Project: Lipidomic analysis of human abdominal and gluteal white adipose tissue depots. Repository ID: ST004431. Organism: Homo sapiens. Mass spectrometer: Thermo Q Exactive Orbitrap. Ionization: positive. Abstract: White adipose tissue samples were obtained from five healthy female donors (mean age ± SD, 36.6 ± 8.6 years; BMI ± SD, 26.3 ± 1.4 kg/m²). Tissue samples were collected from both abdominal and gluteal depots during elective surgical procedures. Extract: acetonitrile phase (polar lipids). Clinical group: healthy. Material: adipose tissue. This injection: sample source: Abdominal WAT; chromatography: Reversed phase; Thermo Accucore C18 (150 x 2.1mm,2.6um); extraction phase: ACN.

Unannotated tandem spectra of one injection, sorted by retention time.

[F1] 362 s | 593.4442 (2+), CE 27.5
-----
83.0863 (0.08)
85.1020 (0.17)
87.0447 (0.19)
89.0604 (1.00)
90.9775 (0.06)
95.0863 (0.07)
96.9646 (0.11)
97.1020 (0.08)
102.0680 (0.07)
107.0710 (0.09)
117.0915 (0.10)
124.0813 (0.07)
131.0709 (0.07)
133.0864 (0.96)
149.1177 (0.19)
153.5757 (0.05)
164.9207 (0.10)
177.1125 (0.35)
221.1389 (0.11)
270.5917 (0.06)
283.1770 (0.07)
315.4340 (0.05)
356.6239 (0.06)
432.6868 (0.06)
514.1567 (0.07)
567.4240 (0.06)
575.5344 (0.12)
782.8204 (0.06)
-----

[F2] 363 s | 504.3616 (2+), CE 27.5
-----
84.0814 (0.06)
89.0604 (0.13)
96.9224 (0.06)
96.9631 (0.16)
102.0920 (0.44)
123.1171 (0.21)
133.0864 (0.11)
164.9210 (0.18)
177.1125 (0.06)
179.1071 (0.09)
202.1081 (0.12)
232.8973 (0.07)
232.9083 (0.56)
283.2638 (0.11)
284.1864 (0.07)
291.1147 (0.14)
300.8959 (0.41)
340.3217 (0.49)
341.3250 (0.18)
347.1776 (1.00)
368.8237 (0.06)
403.2408 (0.40)
407.2355 (0.31)
407.3373 (0.06)
459.3026 (0.11)
463.3009 (0.15)
585.3743 (0.12)
823.6061 (0.06)
-----

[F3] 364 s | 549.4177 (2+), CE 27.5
-----
83.0862 (0.06)
85.1019 (0.20)
87.0447 (0.15)
89.0604 (1.00)
96.9624 (0.06)
96.9655 (0.06)
97.1020 (0.05)
102.0682 (0.05)
107.0707 (0.07)
117.0915 (0.08)
124.0811 (0.08)
131.0705 (0.08)
133.0863 (0.89)
135.1172 (0.10)
149.1177 (0.19)
164.9207 (0.04)
177.1126 (0.38)
199.1263 (0.06)
221.1391 (0.10)
393.2992 (0.04)
549.4115 (0.05)
-----

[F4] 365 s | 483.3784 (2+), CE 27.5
-----
69.0707 (0.06)
71.0863 (0.24)
80.9486 (0.07)
83.0863 (0.07)
85.1019 (0.11)
87.0447 (0.11)
89.0604 (1.00)
90.0637 (0.06)
96.9629 (0.10)
97.1017 (0.07)
117.0914 (0.07)
121.1227 (0.06)
133.0863 (1.00)
134.0896 (0.07)
135.1172 (0.24)
149.1175 (0.18)
155.0995 (0.07)
164.9208 (0.07)
177.1125 (0.26)
220.9347 (0.09)
221.1391 (0.08)
278.8934 (0.06)
283.1761 (0.10)
284.1788 (0.12)
288.9223 (0.10)
327.2025 (0.06)
357.1475 (0.29)
442.3023 (0.07)
-----

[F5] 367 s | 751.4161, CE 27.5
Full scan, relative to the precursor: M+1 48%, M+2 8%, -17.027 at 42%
-----
96.9638 (0.04)
399.1527 (0.04)
441.2362 (0.06)
457.2317 (0.19)
500.2503 (0.06)
514.2667 (0.05)
649.3475 (0.25)
675.3592 (0.06)
676.3729 (0.04)
677.3422 (1.00)
678.3482 (0.05)
703.3965 (0.10)
718.4178 (0.59)
733.4013 (0.06)
751.4117 (0.06)
-----

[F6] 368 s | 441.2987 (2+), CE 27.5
-----
65.7099 (0.02)
65.7119 (0.03)
69.0706 (0.01)
81.0707 (0.01)
83.0863 (0.01)
84.0815 (0.01)
90.9773 (0.02)
96.9620 (0.01)
96.9654 (0.01)
102.0919 (0.02)
123.1173 (0.03)
171.0057 (0.02)
184.1337 (0.01)
189.0161 (0.01)
202.1078 (0.02)
216.1234 (0.02)
220.9352 (0.01)
234.1775 (0.01)
284.6839 (0.02)
288.9229 (0.01)
291.1935 (0.01)
315.1570 (0.09)
334.7280 (0.03)
380.3913 (0.01)
391.7455 (0.01)
441.2986 (1.00)
482.3255 (0.02)
501.3559 (0.01)
-----

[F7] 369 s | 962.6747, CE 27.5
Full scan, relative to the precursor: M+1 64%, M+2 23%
-----
67.9970 (0.07)
74.8740 (0.07)
89.1217 (0.06)
96.9650 (0.27)
158.9648 (0.07)
205.1229 (0.13)
219.1751 (0.35)
304.9149 (0.08)
323.2665 (0.07)
415.1761 (0.26)
443.1711 (1.00)
471.2386 (0.16)
499.2344 (0.20)
509.9145 (0.08)
527.3018 (0.18)
555.2947 (0.23)
555.3345 (0.08)
563.2286 (0.31)
583.3629 (0.10)
591.2231 (0.24)
609.2338 (0.09)
619.2919 (0.10)
731.4194 (0.09)
771.8872 (0.08)
-----

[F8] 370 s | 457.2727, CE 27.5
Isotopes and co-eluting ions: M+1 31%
-----
66.0488 (0.15)
80.9485 (0.29)
82.9456 (0.27)
83.0865 (0.16)
96.9644 (1.00)
107.9674 (0.27)
129.0553 (0.25)
159.8626 (0.15)
162.9301 (0.13)
164.9211 (0.21)
168.0712 (0.19)
189.2397 (0.14)
268.0286 (0.21)
317.2473 (0.15)
352.7663 (0.17)
372.1673 (0.24)
372.6657 (0.17)
457.2791 (0.52)
-----

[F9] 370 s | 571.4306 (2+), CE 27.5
-----
85.1019 (0.13)
87.0448 (0.17)
89.0604 (0.99)
89.9726 (0.04)
90.7077 (0.04)
96.9628 (0.28)
96.9662 (0.09)
97.1019 (0.05)
107.0709 (0.11)
111.1173 (0.05)
117.0912 (0.05)
121.1228 (0.07)
130.1101 (0.04)
131.0704 (0.05)
133.0863 (1.00)
134.0896 (0.13)
149.1176 (0.27)
164.9207 (0.09)
175.0970 (0.07)
177.1124 (0.38)
199.1260 (0.07)
221.1385 (0.08)
229.2189 (0.06)
323.8221 (0.04)
335.9773 (0.04)
367.6934 (0.05)
513.0945 (0.08)
735.0352 (0.04)
-----

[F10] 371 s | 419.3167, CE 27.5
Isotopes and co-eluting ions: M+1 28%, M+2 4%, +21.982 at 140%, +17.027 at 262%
-----
57.0708 (0.36)
65.9540 (0.05)
71.0863 (1.00)
85.1019 (0.51)
123.1173 (0.04)
149.0237 (0.45)
191.0705 (0.08)
201.1129 (0.05)
209.0814 (0.12)
-----

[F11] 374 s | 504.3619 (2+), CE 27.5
-----
81.0706 (0.08)
84.0815 (0.06)
89.0604 (0.12)
96.9225 (0.06)
96.9627 (0.13)
102.0919 (0.50)
123.1173 (0.23)
133.0863 (0.14)
140.1438 (0.05)
164.9208 (0.11)
202.1078 (0.13)
232.8975 (0.07)
232.9084 (0.46)
283.2637 (0.15)
284.1858 (0.11)
291.1147 (0.14)
300.8957 (0.47)
340.3214 (0.45)
341.3250 (0.12)
347.1778 (1.00)
368.8235 (0.08)
403.2400 (0.44)
407.2354 (0.28)
459.3018 (0.09)
463.2979 (0.19)
469.3525 (0.05)
585.3740 (0.14)
586.3792 (0.07)
-----

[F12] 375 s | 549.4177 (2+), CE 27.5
-----
80.0551 (0.06)
80.9486 (0.09)
82.9456 (0.07)
83.0863 (0.09)
85.1019 (0.19)
87.0448 (0.12)
89.0604 (1.00)
90.9775 (0.06)
95.0862 (0.06)
96.9648 (0.14)
97.1017 (0.13)
102.0679 (0.06)
107.0709 (0.06)
109.1018 (0.07)
111.1175 (0.08)
121.1018 (0.07)
123.1174 (0.10)
124.0813 (0.14)
131.0709 (0.06)
133.0863 (0.80)
149.1177 (0.20)
177.1123 (0.29)
216.9231 (0.10)
218.9208 (0.07)
226.9525 (0.07)
283.1760 (0.06)
399.8878 (0.06)
549.4177 (0.15)
-----

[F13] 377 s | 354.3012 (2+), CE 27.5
-----
57.0708 (0.05)
58.0660 (0.64)
59.0500 (0.07)
62.0609 (0.11)
81.0707 (0.19)
82.9456 (0.05)
84.0815 (0.15)
87.0448 (0.07)
88.0764 (0.07)
90.9774 (0.09)
95.0863 (0.06)
96.9626 (0.10)
102.0919 (0.14)
103.0760 (0.54)
123.1173 (0.61)
140.1437 (0.26)
212.1647 (0.18)
212.6672 (0.05)
258.1706 (1.00)
259.1743 (0.08)
311.2951 (0.69)
312.2985 (0.08)
354.3009 (0.54)
368.3532 (0.69)
369.3562 (0.10)
380.2801 (0.14)
397.3068 (0.25)
568.4579 (0.08)
-----

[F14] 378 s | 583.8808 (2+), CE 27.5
-----
84.0815 (0.31)
89.0604 (0.16)
90.9773 (0.30)
96.9638 (0.29)
102.0920 (0.86)
107.9673 (0.17)
123.1173 (0.46)
158.9643 (0.34)
159.0767 (0.64)
161.0965 (0.17)
164.9209 (0.21)
176.1201 (0.93)
184.1701 (0.15)
202.1079 (0.41)
216.1236 (0.88)
226.9520 (1.00)
243.9421 (0.41)
284.6838 (0.15)
285.1825 (0.19)
294.8792 (0.20)
298.2017 (0.18)
334.7280 (0.19)
362.8667 (0.16)
375.7672 (0.27)
380.1950 (0.29)
432.7825 (0.16)
499.0796 (0.20)
583.8792 (0.22)
-----

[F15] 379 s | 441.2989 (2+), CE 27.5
-----
65.8281 (0.03)
65.8301 (0.01)
81.0706 (0.01)
90.9773 (0.01)
96.9647 (0.01)
102.0919 (0.01)
119.0859 (0.01)
123.1173 (0.01)
171.0058 (0.02)
184.1337 (0.01)
184.1702 (0.01)
189.0167 (0.01)
202.1080 (0.01)
216.1237 (0.02)
220.9356 (0.01)
234.1781 (0.01)
284.1860 (0.01)
284.6839 (0.01)
288.9220 (0.01)
315.1572 (0.09)
334.7283 (0.03)
373.1589 (0.01)
380.3892 (0.01)
391.7444 (0.01)
441.2987 (1.00)
482.3249 (0.03)
501.3556 (0.01)
585.3761 (0.01)
-----

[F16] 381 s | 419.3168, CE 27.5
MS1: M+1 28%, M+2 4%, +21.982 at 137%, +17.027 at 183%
-----
57.0708 (0.44)
71.0863 (1.00)
85.1019 (0.56)
96.9637 (0.04)
149.0237 (0.55)
164.9208 (0.04)
167.0340 (0.06)
191.0708 (0.09)
201.1127 (0.04)
209.0813 (0.12)
-----

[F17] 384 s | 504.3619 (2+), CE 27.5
-----
81.0706 (0.11)
89.0604 (0.19)
96.9226 (0.11)
96.9622 (0.18)
96.9657 (0.14)
102.0920 (0.72)
123.1173 (0.28)
133.0865 (0.18)
140.1435 (0.09)
164.9207 (0.29)
184.1702 (0.07)
202.1082 (0.19)
232.9084 (1.00)
283.2644 (0.15)
284.1866 (0.14)
291.1155 (0.09)
300.8959 (0.70)
340.3221 (0.52)
341.3257 (0.12)
347.1776 (0.99)
368.8225 (0.09)
403.2403 (0.36)
407.2351 (0.26)
449.1598 (0.08)
453.8415 (0.07)
459.3009 (0.08)
463.2974 (0.11)
585.3765 (0.19)
-----

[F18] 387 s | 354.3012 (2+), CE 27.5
-----
57.0708 (0.06)
58.0660 (0.58)
59.0500 (0.09)
62.0609 (0.13)
80.9486 (0.07)
81.0707 (0.14)
82.9456 (0.06)
84.0815 (0.12)
87.0448 (0.11)
88.0765 (0.09)
90.9773 (0.10)
95.0863 (0.06)
96.9639 (0.25)
102.0920 (0.10)
103.0760 (1.00)
123.1173 (0.57)
140.1438 (0.27)
163.1334 (0.08)
212.1649 (0.10)
258.1705 (0.85)
311.2951 (0.60)
312.2986 (0.09)
354.3008 (0.37)
368.3532 (0.71)
369.3573 (0.07)
380.2807 (0.09)
397.3073 (0.24)
568.4588 (0.12)
-----

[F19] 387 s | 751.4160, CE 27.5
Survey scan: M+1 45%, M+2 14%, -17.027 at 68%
-----
102.0919 (0.21)
123.1173 (0.04)
184.1702 (0.05)
368.3531 (0.28)
399.1541 (0.05)
399.1898 (0.04)
441.2375 (0.06)
457.2315 (0.17)
500.2513 (0.09)
637.2725 (0.06)
639.2896 (0.04)
649.3474 (0.24)
675.3628 (0.06)
676.3698 (0.05)
677.3422 (1.00)
678.3494 (0.08)
695.3505 (0.04)
703.3934 (0.08)
718.4177 (0.59)
751.4152 (0.08)
-----

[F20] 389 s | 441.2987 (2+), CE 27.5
-----
65.7120 (0.03)
65.7140 (0.01)
83.0863 (0.01)
95.0862 (0.01)
96.9629 (0.01)
102.0921 (0.02)
105.0341 (0.01)
119.0861 (0.01)
123.1173 (0.01)
171.0059 (0.01)
189.0163 (0.01)
216.1237 (0.02)
220.9350 (0.01)
234.1780 (0.01)
284.6839 (0.01)
313.2739 (0.01)
315.1573 (0.10)
334.7285 (0.02)
380.3899 (0.02)
441.2987 (1.00)
482.3254 (0.02)
485.2860 (0.01)
501.3563 (0.01)
-----

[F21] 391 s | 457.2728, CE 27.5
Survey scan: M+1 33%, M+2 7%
-----
58.0280 (0.38)
68.0360 (0.35)
78.9582 (0.40)
78.9788 (0.37)
80.8788 (0.38)
81.0705 (0.40)
85.1018 (0.49)
90.9774 (0.53)
96.9522 (0.42)
96.9650 (0.94)
107.9673 (0.62)
129.0552 (0.77)
131.0723 (0.42)
265.2092 (0.43)
274.3000 (0.42)
364.0802 (0.39)
372.1663 (0.77)
397.2996 (0.42)
405.9766 (0.39)
409.1321 (0.44)
413.1954 (0.50)
442.4648 (0.50)
447.2534 (0.45)
457.2781 (1.00)
-----

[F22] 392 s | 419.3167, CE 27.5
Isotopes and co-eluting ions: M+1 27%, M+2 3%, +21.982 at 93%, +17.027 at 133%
-----
57.0708 (0.41)
65.9529 (0.06)
71.0864 (1.00)
85.1019 (0.55)
149.0237 (0.58)
167.0345 (0.06)
191.0706 (0.10)
209.0814 (0.15)
-----

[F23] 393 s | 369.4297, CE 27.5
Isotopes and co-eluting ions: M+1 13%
-----
57.0708 (0.02)
80.9486 (0.03)
90.9773 (0.02)
107.9673 (0.03)
164.9210 (0.13)
232.9084 (0.05)
324.3261 (0.01)
327.0787 (0.37)
328.0818 (0.01)
369.4294 (1.00)
-----

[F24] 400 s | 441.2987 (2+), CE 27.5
-----
65.7131 (0.04)
81.0706 (0.01)
83.0863 (0.01)
89.0603 (0.01)
90.9772 (0.01)
96.9645 (0.02)
102.0920 (0.02)
105.0340 (0.01)
119.0857 (0.01)
123.1172 (0.02)
135.0034 (0.01)
158.9648 (0.01)
171.0058 (0.01)
202.1079 (0.01)
216.1236 (0.02)
220.9350 (0.01)
284.6845 (0.01)
291.1931 (0.01)
315.1570 (0.08)
334.7281 (0.02)
380.3892 (0.03)
391.7440 (0.01)
441.2984 (1.00)
482.3256 (0.02)
501.3553 (0.01)
-----

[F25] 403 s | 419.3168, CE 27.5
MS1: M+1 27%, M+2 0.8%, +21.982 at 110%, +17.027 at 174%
-----
57.0708 (0.48)
71.0864 (1.00)
85.1019 (0.54)
149.0237 (0.67)
164.9210 (0.05)
167.0340 (0.06)
191.0706 (0.12)
201.1126 (0.05)
202.1158 (0.06)
209.0813 (0.17)
-----

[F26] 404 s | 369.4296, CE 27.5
-----
80.9485 (0.04)
90.9773 (0.02)
96.9637 (0.02)
107.9674 (0.03)
164.9208 (0.18)
232.9087 (0.07)
327.0787 (0.47)
369.4292 (1.00)
-----

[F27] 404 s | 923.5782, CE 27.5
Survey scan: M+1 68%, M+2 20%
-----
441.2368 (0.05)
457.2320 (0.32)
513.2593 (0.05)
514.2652 (0.06)
546.2570 (0.02)
866.5068 (0.04)
867.5143 (0.53)
923.5768 (1.00)
-----

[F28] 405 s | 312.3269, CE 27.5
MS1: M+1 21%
-----
57.0707 (0.01)
71.0863 (0.01)
90.9773 (0.02)
96.9632 (0.01)
107.9674 (0.03)
158.9645 (0.01)
164.9209 (0.01)
172.2065 (0.01)
312.3268 (1.00)
-----

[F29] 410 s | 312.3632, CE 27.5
-----
57.0707 (0.02)
90.9773 (0.06)
96.9645 (0.03)
107.9673 (0.08)
158.9643 (0.03)
172.2063 (0.03)
312.3629 (1.00)
-----

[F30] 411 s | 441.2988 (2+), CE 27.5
-----
65.6358 (0.08)
69.0706 (0.01)
81.0705 (0.01)
89.0604 (0.01)
90.9772 (0.01)
96.9616 (0.01)
96.9650 (0.02)
102.0919 (0.03)
105.0341 (0.02)
106.9513 (0.01)
111.0810 (0.01)
119.0861 (0.01)
123.1172 (0.02)
133.0863 (0.01)
202.1083 (0.01)
216.1238 (0.03)
220.9351 (0.01)
284.6835 (0.01)
288.9216 (0.01)
315.1573 (0.08)
334.7285 (0.03)
373.1231 (0.01)
380.3890 (0.05)
391.7437 (0.01)
441.2986 (1.00)
482.3258 (0.03)
501.3552 (0.01)
585.3759 (0.01)
-----

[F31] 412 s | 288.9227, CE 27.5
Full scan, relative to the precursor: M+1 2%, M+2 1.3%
-----
90.9773 (1.00)
220.9350 (0.12)
-----

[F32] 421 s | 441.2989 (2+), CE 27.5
-----
65.6356 (0.02)
65.6375 (0.13)
69.9793 (0.01)
81.0706 (0.03)
83.0863 (0.02)
90.9774 (0.02)
95.0862 (0.02)
96.9618 (0.02)
96.9653 (0.04)
102.0918 (0.03)
105.0345 (0.02)
123.1173 (0.04)
171.0058 (0.02)
202.1080 (0.02)
216.1237 (0.05)
220.9349 (0.02)
284.1869 (0.01)
284.6845 (0.02)
315.1571 (0.09)
334.7287 (0.05)
356.3320 (0.07)
373.1606 (0.02)
380.3907 (0.06)
385.2695 (0.02)
391.7421 (0.01)
441.2986 (1.00)
482.3234 (0.03)
485.2873 (0.02)
-----

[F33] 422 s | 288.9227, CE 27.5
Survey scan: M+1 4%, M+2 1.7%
-----
90.9774 (1.00)
220.9351 (0.12)
-----

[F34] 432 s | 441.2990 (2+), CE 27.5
-----
66.2252 (0.08)
66.2271 (0.02)
71.0863 (0.02)
80.9486 (0.02)
81.0706 (0.03)
83.0862 (0.04)
90.9773 (0.04)
96.9634 (0.05)
102.0919 (0.05)
105.0340 (0.02)
119.0859 (0.03)
123.1174 (0.04)
133.0863 (0.03)
202.1077 (0.02)
216.1236 (0.06)
220.9353 (0.03)
234.1777 (0.03)
284.6836 (0.02)
291.1938 (0.03)
315.1574 (0.10)
334.7282 (0.05)
356.3322 (0.03)
380.3894 (0.08)
441.2985 (1.00)
482.3252 (0.04)
585.3746 (0.02)
734.0264 (0.02)
757.1343 (0.02)
-----

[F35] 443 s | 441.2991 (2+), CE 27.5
-----
65.5809 (0.24)
89.0603 (0.02)
90.9773 (0.03)
95.0861 (0.02)
96.9635 (0.10)
102.0919 (0.06)
105.0341 (0.03)
119.0860 (0.03)
123.1171 (0.05)
202.1078 (0.04)
216.1236 (0.08)
220.9355 (0.03)
223.1703 (0.03)
284.6846 (0.02)
288.9226 (0.02)
313.2751 (0.02)
315.1573 (0.07)
334.7282 (0.06)
373.1215 (0.02)
373.1581 (0.03)
380.3890 (0.07)
391.7448 (0.02)
441.2984 (1.00)
482.3245 (0.03)
493.1835 (0.02)
564.8746 (0.02)
585.3745 (0.03)
633.9581 (0.02)
-----

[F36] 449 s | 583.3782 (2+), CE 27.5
-----
84.0815 (0.15)
96.9635 (0.20)
102.0920 (0.64)
105.0341 (0.11)
123.1173 (0.25)
158.9646 (0.25)
166.1596 (0.11)
184.1702 (0.21)
202.1079 (0.25)
216.1236 (0.73)
226.9520 (0.45)
242.9263 (0.10)
243.9420 (0.24)
283.0972 (0.10)
284.1868 (0.12)
285.1822 (0.15)
325.7226 (0.23)
334.7285 (0.17)
375.7675 (0.32)
432.7850 (0.13)
468.2396 (0.29)
476.3182 (0.33)
485.2881 (0.15)
538.3186 (1.00)
583.3784 (0.45)
585.3777 (0.13)
598.3749 (0.12)
868.5579 (0.13)
-----

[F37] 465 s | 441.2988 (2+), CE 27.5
-----
66.3046 (0.04)
66.3065 (0.13)
80.4407 (0.02)
83.0862 (0.02)
89.0603 (0.03)
90.9773 (0.06)
95.0861 (0.04)
96.9625 (0.03)
102.0920 (0.06)
119.0861 (0.03)
123.1174 (0.06)
164.9216 (0.02)
165.7628 (0.02)
191.9137 (0.02)
216.1235 (0.06)
220.9352 (0.04)
234.1788 (0.03)
284.1867 (0.03)
284.6837 (0.04)
315.1574 (0.09)
334.7282 (0.06)
334.7472 (0.02)
373.1226 (0.02)
373.1589 (0.02)
380.3896 (0.04)
436.2405 (0.02)
441.2986 (1.00)
717.0773 (0.02)
-----

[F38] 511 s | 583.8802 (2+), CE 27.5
-----
81.0706 (0.18)
84.0815 (0.22)
90.9773 (0.11)
95.0863 (0.11)
96.9635 (0.30)
102.0919 (0.68)
107.9674 (0.16)
123.1173 (0.39)
133.0862 (0.14)
158.9646 (0.47)
164.9211 (0.12)
184.1702 (0.22)
202.1078 (0.32)
216.1239 (0.68)
226.9521 (1.00)
243.9422 (0.30)
284.1861 (0.20)
284.6840 (0.12)
285.1833 (0.12)
298.2021 (0.13)
325.7234 (0.14)
334.7288 (0.15)
362.8661 (0.16)
375.7669 (0.15)
476.3173 (0.20)
476.8182 (0.15)
485.2870 (0.14)
583.8793 (0.29)
-----

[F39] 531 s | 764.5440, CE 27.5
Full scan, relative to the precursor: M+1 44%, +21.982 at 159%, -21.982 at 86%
-----
184.0738 (0.14)
195.0035 (1.00)
570.5490 (0.11)
-----

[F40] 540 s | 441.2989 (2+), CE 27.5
-----
65.8875 (0.21)
71.0863 (0.03)
81.0706 (0.03)
83.0861 (0.03)
85.1020 (0.03)
90.9773 (0.04)
95.0861 (0.03)
96.9624 (0.06)
96.9657 (0.03)
111.0808 (0.04)
123.1173 (0.05)
125.0963 (0.03)
135.0030 (0.02)
164.9209 (0.03)
189.1124 (0.04)
216.1236 (0.05)
240.9658 (0.02)
298.0473 (0.02)
315.1573 (0.14)
334.7285 (0.04)
373.1222 (0.03)
391.7444 (0.02)
396.3676 (0.02)
441.2985 (1.00)
482.3260 (0.04)
585.3765 (0.03)
594.9409 (0.02)
876.2629 (0.02)
-----

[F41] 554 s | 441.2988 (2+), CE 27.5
-----
65.7755 (0.22)
81.0706 (0.04)
83.0863 (0.03)
86.3917 (0.02)
89.0603 (0.03)
90.9773 (0.04)
95.0862 (0.03)
96.9623 (0.05)
96.9655 (0.04)
102.0920 (0.03)
119.0860 (0.03)
120.9874 (0.03)
123.1173 (0.03)
125.0965 (0.02)
134.0903 (0.03)
164.9214 (0.03)
184.1700 (0.02)
198.2443 (0.02)
216.1240 (0.06)
273.0297 (0.02)
284.6838 (0.02)
315.1573 (0.07)
441.2986 (1.00)
448.0688 (0.02)
482.3237 (0.03)
501.3585 (0.03)
554.8252 (0.02)
643.6606 (0.02)
-----

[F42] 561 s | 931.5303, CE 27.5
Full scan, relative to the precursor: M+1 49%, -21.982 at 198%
-----
286.9910 (1.00)
305.0016 (0.06)
485.2054 (0.04)
931.5305 (0.17)
-----

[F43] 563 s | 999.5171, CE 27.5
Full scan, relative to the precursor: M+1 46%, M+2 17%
-----
286.9910 (1.00)
305.0014 (0.06)
308.9729 (0.04)
931.5301 (0.42)
-----

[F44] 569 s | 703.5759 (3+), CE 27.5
-----
184.0738 (1.00)
-----

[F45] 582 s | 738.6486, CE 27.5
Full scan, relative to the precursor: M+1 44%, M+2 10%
-----
86.0971 (0.05)
184.0738 (1.00)
-----

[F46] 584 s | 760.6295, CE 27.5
-----
86.0971 (0.13)
146.9821 (0.06)
184.0738 (1.00)
185.0772 (0.25)
186.0780 (0.09)
577.5641 (0.25)
701.5567 (0.07)
-----

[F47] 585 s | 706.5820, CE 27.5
-----
86.0971 (0.05)
184.0737 (1.00)
-----

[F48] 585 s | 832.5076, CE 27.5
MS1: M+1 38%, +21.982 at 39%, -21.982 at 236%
-----
86.0972 (0.17)
124.9379 (0.06)
142.9485 (0.09)
146.9821 (0.21)
184.0738 (1.00)
461.2051 (0.29)
465.2365 (0.11)
648.5055 (0.05)
649.5094 (0.20)
745.4771 (0.92)
-----

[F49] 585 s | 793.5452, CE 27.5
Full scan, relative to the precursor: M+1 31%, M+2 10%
-----
86.0971 (0.30)
146.9821 (0.24)
184.0738 (1.00)
185.0771 (0.13)
542.4921 (1.00)
666.4846 (0.58)
725.5583 (0.11)
-----

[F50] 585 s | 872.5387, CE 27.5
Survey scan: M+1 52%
-----
69.0541 (0.05)
86.0971 (0.23)
146.9821 (0.45)
313.2744 (0.07)
599.5048 (0.09)
621.4868 (1.00)
745.4793 (0.24)
804.5530 (0.12)
-----

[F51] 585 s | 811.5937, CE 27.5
-----
81.0706 (0.05)
86.0972 (0.10)
95.0861 (0.04)
110.0218 (0.09)
120.9666 (0.26)
184.0738 (1.00)
185.0772 (0.30)
186.0781 (0.20)
207.9986 (1.00)
209.0024 (0.08)
543.4956 (0.08)
604.5393 (0.12)
626.5214 (0.08)
667.4885 (0.06)
-----
